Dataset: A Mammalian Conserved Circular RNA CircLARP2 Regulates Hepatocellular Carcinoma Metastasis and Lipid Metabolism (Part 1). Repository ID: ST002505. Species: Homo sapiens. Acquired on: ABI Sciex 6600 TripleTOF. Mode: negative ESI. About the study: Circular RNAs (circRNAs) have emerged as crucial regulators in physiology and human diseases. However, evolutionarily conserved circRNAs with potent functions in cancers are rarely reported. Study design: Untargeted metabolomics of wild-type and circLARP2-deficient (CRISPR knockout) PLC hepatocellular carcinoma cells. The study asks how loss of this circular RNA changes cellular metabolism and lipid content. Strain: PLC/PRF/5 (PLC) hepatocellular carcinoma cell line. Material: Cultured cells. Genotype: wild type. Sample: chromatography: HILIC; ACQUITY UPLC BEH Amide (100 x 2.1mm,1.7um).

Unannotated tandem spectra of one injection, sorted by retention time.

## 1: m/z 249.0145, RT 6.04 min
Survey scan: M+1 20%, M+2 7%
<mz>44.998 59.015 61.989 62.991 100.042 164.032 167.039</mz>
<intensity>2 2 100 5 5 2 4</intensity>

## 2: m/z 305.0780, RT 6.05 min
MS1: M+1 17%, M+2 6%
<mz>47.965 59.011 59.020 62.991 73.015 74.025 100.043 118.049 125.032 130.086 140.031 141.020 142.052 149.015 149.027 150.015 164.038 165.040 186.007 186.018 186.053 208.089 235.108 237.120 263.100</mz>
<intensity>2 4 2 26 2 89 35 100 2 2 2 4 2 2 2 4 51 4 4 4 2 2 2 4 7</intensity>

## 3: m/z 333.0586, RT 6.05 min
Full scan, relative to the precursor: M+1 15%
<mz>62.992 74.021 75.009 78.960 96.972 110.044 113.022 118.051 127.043 127.053 128.051 135.022 145.060 146.071 150.975 152.997 155.049 164.032 165.034 171.003 171.972 180.059 188.939 213.013 333.060</mz>
<intensity>4 2 2 85 8 2 2 4 2 2 2 2 2 6 2 22 2 2 2 100 2 2 4 2 8</intensity>

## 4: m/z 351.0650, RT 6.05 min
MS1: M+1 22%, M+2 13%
<mz>59.011 62.992 74.023 78.961 96.968 100.040 149.010 149.018 152.995 164.038 165.033 165.042 167.044 171.006 186.016 244.892 287.071 333.062</mz>
<intensity>4 50 4 8 4 30 8 4 12 100 4 4 4 45 4 4 4 8</intensity>

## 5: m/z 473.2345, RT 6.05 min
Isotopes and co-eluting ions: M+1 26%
<mz>118.048 142.052 145.064 164.039 172.112 211.116 215.114 216.092 229.125 287.135 340.160 366.173 383.917 429.179 429.214 429.849 430.204 430.219 473.229</mz>
<intensity>6 6 13 32 6 6 6 6 19 13 6 13 6 19 100 13 6 6 42</intensity>

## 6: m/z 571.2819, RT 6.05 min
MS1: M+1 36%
<mz>134.039 153.026 153.076 229.131 304.031 329.145 342.200 346.036 386.197 386.211 429.202 451.211 452.265 527.232 571.275</mz>
<intensity>4 4 4 11 4 4 4 4 4 4 8 4 4 4 100</intensity>

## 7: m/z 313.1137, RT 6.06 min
<mz>88.034 107.018 109.044 118.052 127.045 128.030 145.062 172.077</mz>
<intensity>17 35 35 35 17 17 100 35</intensity>

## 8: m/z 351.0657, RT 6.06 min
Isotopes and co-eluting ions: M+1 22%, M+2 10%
<mz>62.991 74.023 100.039 107.012 121.039 141.017 145.089 145.099 149.010 164.041 216.136 287.071 315.172</mz>
<intensity>42 4 73 4 4 4 4 4 4 100 4 4 8</intensity>

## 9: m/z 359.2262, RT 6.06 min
<mz>59.013 62.991 78.955 96.971 99.007 100.043 107.009 118.048 130.072 130.086 145.092 161.055 164.039 173.095 175.075 184.109 211.078 240.168 271.087 271.212 272.075 272.094 272.108 281.072 315.194</mz>
<intensity>24 12 12 12 12 24 12 12 12 12 12 12 100 12 12 24 12 12 12 24 24 35 12 12 12</intensity>

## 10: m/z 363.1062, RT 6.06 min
<mz>59.013 74.027 75.007 89.026 118.049 176.076 195.048 237.135 263.102 272.089 281.107 281.124</mz>
<intensity>33 67 33 33 100 33 67 33 33 33 67 67</intensity>

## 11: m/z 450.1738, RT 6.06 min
<mz>61.990 87.007 100.043 113.020 114.052 118.046 126.021 145.064 155.081 184.105 384.184 428.187</mz>
<intensity>33 33 33 33 33 33 33 100 67 33 33 100</intensity>

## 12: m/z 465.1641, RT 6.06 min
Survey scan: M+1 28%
<mz>46.993 113.026 148.046 153.064 196.072 228.022 228.043 245.053 262.089 345.093 345.112 345.140 375.130 465.164</mz>
<intensity>9 9 100 17 17 9 9 26 9 9 34 17 9 26</intensity>

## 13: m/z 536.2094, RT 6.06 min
<mz>107.018 148.040 156.044 170.058 187.083 194.047 218.069 238.069 245.068 260.096 260.120 304.125 334.133 335.140 345.120 347.135 357.102 357.120 365.147 383.130 392.143 400.158 431.164 449.184 462.156 506.201 518.176 536.214</mz>
<intensity>3 10 3 6 3 3 3 3 3 3 3 3 3 6 3 3 3 13 3 3 6 6 6 16 6 25 6 100</intensity>

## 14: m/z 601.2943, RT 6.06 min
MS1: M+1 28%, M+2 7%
<mz>118.049 127.051 145.064 187.081 258.121 312.133 315.162 329.130 329.148 329.166 329.232 330.156 367.209 372.183 386.167 426.169 506.185 536.214 540.237 540.259 557.270 557.313 558.256 558.276 583.277 583.307 599.384 601.298</mz>
<intensity>1 1 1 1 1 1 2 2 2 2 1 2 1 2 1 3 2 2 2 2 49 2 2 4 2 2 2 100</intensity>

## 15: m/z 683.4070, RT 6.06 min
<mz>166.061 259.086 281.112 363.112 372.183 452.188 483.281 557.214 557.270 558.272 599.398 601.291 602.280 602.339 639.381 640.390 653.277 683.403</mz>
<intensity>8 8 8 8 8 8 8 8 38 8 8 100 15 15 61 15 8 38</intensity>

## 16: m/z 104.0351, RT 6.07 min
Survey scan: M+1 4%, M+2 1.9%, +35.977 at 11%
<mz>45.000</mz>
<intensity>100</intensity>

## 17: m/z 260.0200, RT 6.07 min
<mz>42.000 44.997 46.995 61.987 61.992 62.989 62.994 72.994 74.014 74.027 75.022 83.031 84.042 85.047 118.046 119.055 128.038 129.037 130.089 131.043 131.088 134.029 145.057 197.130</mz>
<intensity>40 20 20 40 20 60 40 100 20 100 20 20 20 20 100 100 40 40 80 40 60 20 20 20</intensity>

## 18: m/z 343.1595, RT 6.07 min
<mz>44.997 62.990 74.026 87.054 113.032 114.052 116.073 118.052 127.081 131.048 132.050 145.057 145.070 154.060 155.049 156.051 163.092 165.040 171.001 171.074 175.071 175.076 184.118 198.118 224.105 255.233 281.072 299.120</mz>
<intensity>33 33 100 33 67 33 33 67 33 100 33 33 67 33 33 33 33 33 33 67 67 33 33 33 33 33 33 33</intensity>

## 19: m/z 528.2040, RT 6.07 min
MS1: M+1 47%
<mz>71.012 89.023 101.025 104.033 113.022 113.031 118.051 119.033 127.050 145.067 161.044 179.065 220.083 263.077 280.114 385.058 387.192 446.089 446.116</mz>
<intensity>20 20 20 40 60 20 40 60 20 100 60 40 20 20 20 40 20 40 20</intensity>

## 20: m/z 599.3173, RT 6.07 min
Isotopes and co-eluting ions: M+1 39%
<mz>113.037 134.047 161.037 164.034 165.061 187.107 193.095 231.133 267.090 267.106 284.128 301.152 311.126 327.160 328.160 333.127 345.169 367.161 384.156 384.184 385.182 428.207 447.215 504.214 548.232 548.258 549.252 599.325</mz>
<intensity>4 4 4 4 4 12 12 4 8 8 8 4 4 8 8 4 4 8 8 29 4 39 4 21 27 73 8 100</intensity>

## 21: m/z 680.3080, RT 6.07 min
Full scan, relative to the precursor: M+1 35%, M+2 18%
<mz>104.030 170.093 193.102 333.152 384.173 398.229 428.222 504.217 548.228 548.248 556.004 556.988 575.269 593.259 598.975 599.315 599.349 618.296 650.292 650.310 651.310 662.286 662.308 678.179 680.314</mz>
<intensity>2 2 2 2 2 2 2 2 2 5 14 2 2 2 2 7 5 2 13 7 2 9 2 2 100</intensity>

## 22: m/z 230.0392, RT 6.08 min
<mz>41.999 61.987 74.024 99.024 101.070 109.036 127.046 129.028 145.059 150.022 168.043</mz>
<intensity>9 100 19 28 9 9 9 9 28 9 9</intensity>

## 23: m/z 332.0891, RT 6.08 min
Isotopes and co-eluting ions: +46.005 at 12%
<mz>41.998 62.990 74.023 78.957 84.038 100.042 101.068 109.044 127.050 128.038 131.045 136.964 145.060 146.067 149.010 155.042 161.057 164.041 167.033 171.008 172.007 203.073 288.093</mz>
<intensity>3 13 5 10 3 10 3 13 33 10 3 3 100 5 3 3 5 20 3 10 5 3 3</intensity>

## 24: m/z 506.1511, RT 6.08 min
<mz>61.989 71.013 89.026 113.022 114.055 118.048 119.035 143.037 161.046 164.038 179.053 179.061 200.063 211.106 221.063 245.064 468.202</mz>
<intensity>16 5 11 11 5 11 5 5 11 100 5 5 5 5 5 5 11</intensity>

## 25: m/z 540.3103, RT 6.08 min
<mz>113.022 113.034 118.051 145.092 164.029 164.039 398.204 426.253 426.270 522.279 523.300 540.315</mz>
<intensity>7 14 7 7 7 7 14 22 29 7 22 100</intensity>

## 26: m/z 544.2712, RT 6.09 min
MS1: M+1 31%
<mz>145.059 158.092 216.094 287.133 300.156 341.026 358.154 371.200 411.178 411.215 426.253 426.273 429.211 482.228 500.240 501.227 501.246 522.304 523.281 526.252 540.286 540.315 541.312 544.265</mz>
<intensity>5 3 3 8 10 3 5 3 3 3 3 5 3 3 100 5 8 3 5 3 3 5 3 75</intensity>

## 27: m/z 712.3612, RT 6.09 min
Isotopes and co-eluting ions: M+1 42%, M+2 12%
<mz>134.044 412.173 421.918 500.240 544.235 593.286 668.263 668.321 669.294 669.338 710.070 712.363</mz>
<intensity>6 6 6 6 6 6 6 100 6 24 6 99</intensity>

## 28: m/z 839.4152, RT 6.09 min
<mz>390.095 663.306 668.306 668.332 712.337 751.334 751.372 795.367 795.407 795.970 796.374 839.417</mz>
<intensity>6 6 6 12 12 6 6 18 30 6 6 100</intensity>

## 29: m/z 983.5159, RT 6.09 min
<mz>669.342 712.359 795.360 795.411 839.393 839.425 921.929 921.967 980.408</mz>
<intensity>50 100 50 50 100 100 50 50 50</intensity>

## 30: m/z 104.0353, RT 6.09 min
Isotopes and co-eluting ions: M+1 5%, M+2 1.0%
<mz>74.025</mz>
<intensity>100</intensity>

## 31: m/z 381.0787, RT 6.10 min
<mz>59.011 59.018 62.989 86.026 107.019 110.066 118.045 119.033 164.039 175.067 194.043 194.055 195.042 202.049 217.006 275.071 294.084 319.058</mz>
<intensity>15 31 15 31 100 15 15 15 46 15 15 31 15 15 15 15 31 15</intensity>

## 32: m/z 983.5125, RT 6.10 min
<mz>59.013 72.045 88.038 89.026 100.038 101.024 119.032 127.088 171.078 172.081 195.052 392.160 980.399 983.503</mz>
<intensity>2 2 4 4 10 4 2 8 74 2 2 4 2 100</intensity>

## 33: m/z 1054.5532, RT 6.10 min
<mz>171.071 983.481 983.512 983.534 984.508 995.180 1051.168 1051.241 1054.538</mz>
<intensity>3 7 9 6 1 1 1 1 100</intensity>

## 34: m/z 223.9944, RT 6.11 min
<mz>59.020 60.019 62.992 74.027 79.949 80.960 83.025 87.055 164.032 181.052</mz>
<intensity>100 67 67 67 33 33 33 33 33 33</intensity>

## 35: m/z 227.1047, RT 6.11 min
<mz>59.013 98.023 102.055 127.048 128.035 128.045 145.054 148.970 183.134</mz>
<intensity>50 100 50 100 100 100 50 50 50</intensity>

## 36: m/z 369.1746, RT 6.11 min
<mz>113.076 114.050 118.056 131.040 140.048 153.068 154.059 171.082 175.071 187.112 210.081 242.108 281.159 325.138</mz>
<intensity>100 67 33 33 67 67 33 67 67 33 33 33 100 33</intensity>

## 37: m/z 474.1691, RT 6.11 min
<mz>54.035 74.023 82.029 89.023 100.038 101.021 115.049 119.030 127.088 154.055 164.034 171.074 253.071 357.211 384.162 392.168 430.201 430.228 442.828</mz>
<intensity>2 2 2 5 5 9 2 2 11 2 2 100 2 2 2 9 5 2 2</intensity>

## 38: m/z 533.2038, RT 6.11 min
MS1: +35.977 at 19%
<mz>104.033 113.025 142.054 145.055 164.039 171.078 179.050 179.059 253.069 262.087 294.117 392.171 414.141</mz>
<intensity>12 12 12 25 12 50 25 25 12 12 12 100 12</intensity>

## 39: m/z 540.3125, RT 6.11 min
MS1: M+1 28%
<mz>118.052 145.096 171.078 256.127 294.105 308.166 326.180 329.214 376.975 392.154 414.141 426.256 426.279 426.290 444.186 469.258 496.257 523.278 523.300 540.305</mz>
<intensity>8 15 8 8 8 8 8 8 8 8 8 31 23 8 8 8 8 23 23 100</intensity>

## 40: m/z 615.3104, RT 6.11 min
<mz>145.099 200.053 287.121 371.205 392.143 426.256 482.240 540.260 540.295 540.309 540.325 541.328 571.262 571.285 572.287</mz>
<intensity>19 19 10 38 10 10 19 10 29 29 19 10 47 100 19</intensity>

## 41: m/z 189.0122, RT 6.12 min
<mz>59.981 61.989 74.023 74.030 104.032</mz>
<intensity>3 100 7 17 3</intensity>

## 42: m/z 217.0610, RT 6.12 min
<mz>43.000 59.017 61.986 74.023 100.022 104.033 119.047 130.032 156.980 157.117</mz>
<intensity>7 100 7 7 21 7 7 21 21 7</intensity>

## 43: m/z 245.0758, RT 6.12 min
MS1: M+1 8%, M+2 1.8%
<mz>42.999 61.990 72.009 72.026 72.032 74.026 78.956 82.029 82.971 99.030 100.022 100.928 104.039 118.049 126.016 126.038 138.942 144.052 152.993</mz>
<intensity>2 3 3 3 2 89 3 3 2 3 14 2 100 37 5 2 2 5 2</intensity>

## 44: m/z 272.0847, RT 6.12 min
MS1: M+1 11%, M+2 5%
<mz>42.001 74.026 84.045 100.026 101.075 104.036 109.042 113.034 114.026 118.053 127.047 128.032 128.048 130.078 145.059 153.064 186.153</mz>
<intensity>4 97 4 13 4 100 18 4 4 9 33 13 4 4 44 4 4</intensity>

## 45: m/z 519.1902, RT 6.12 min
<mz>89.023 100.033 100.046 101.022 114.055 119.030 135.025 171.080 175.071 177.023 197.095 220.079 294.093 379.076 392.165 414.127 414.147 418.174</mz>
<intensity>20 10 10 10 10 10 10 49 30 10 60 10 10 10 100 10 20 20</intensity>

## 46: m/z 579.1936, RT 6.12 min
<mz>164.036 171.076 196.064 197.085 294.091 384.137 392.154 393.157 535.209 579.188</mz>
<intensity>8 59 8 8 8 8 100 8 8 8</intensity>

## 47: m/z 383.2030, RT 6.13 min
<mz>61.989 74.024 89.022 100.042 114.055 128.034 136.049 142.049 154.060 164.040 196.054 204.972 209.104 228.135 268.138 297.196 321.041</mz>
<intensity>33 33 33 33 100 33 33 33 67 33 33 33 33 33 33 100 67</intensity>

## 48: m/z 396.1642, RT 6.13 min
<mz>59.015 151.094 202.043 231.982 277.074 321.054 396.160</mz>
<intensity>50 50 50 50 50 100 100</intensity>

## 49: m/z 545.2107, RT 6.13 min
<mz>131.042 175.069 195.046 197.097 203.109 299.071 320.115 418.169 418.203 440.150 500.247 501.240 501.281 501.303</mz>
<intensity>50 50 25 50 100 50 25 75 50 50 25 50 25 25</intensity>

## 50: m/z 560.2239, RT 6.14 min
<mz>203.105 218.080 295.184 299.056 371.151 371.170 392.165 396.004 401.168 409.988 417.026 418.180 440.283 468.178 498.184 501.256 516.208 542.211</mz>
<intensity>100 67 33 33 33 100 100 33 33 33 33 33 33 33 33 33 100 33</intensity>

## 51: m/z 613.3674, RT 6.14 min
<mz>392.171 418.180 470.050 560.230 560.260 583.267 595.352</mz>
<intensity>50 50 50 100 50 50 50</intensity>
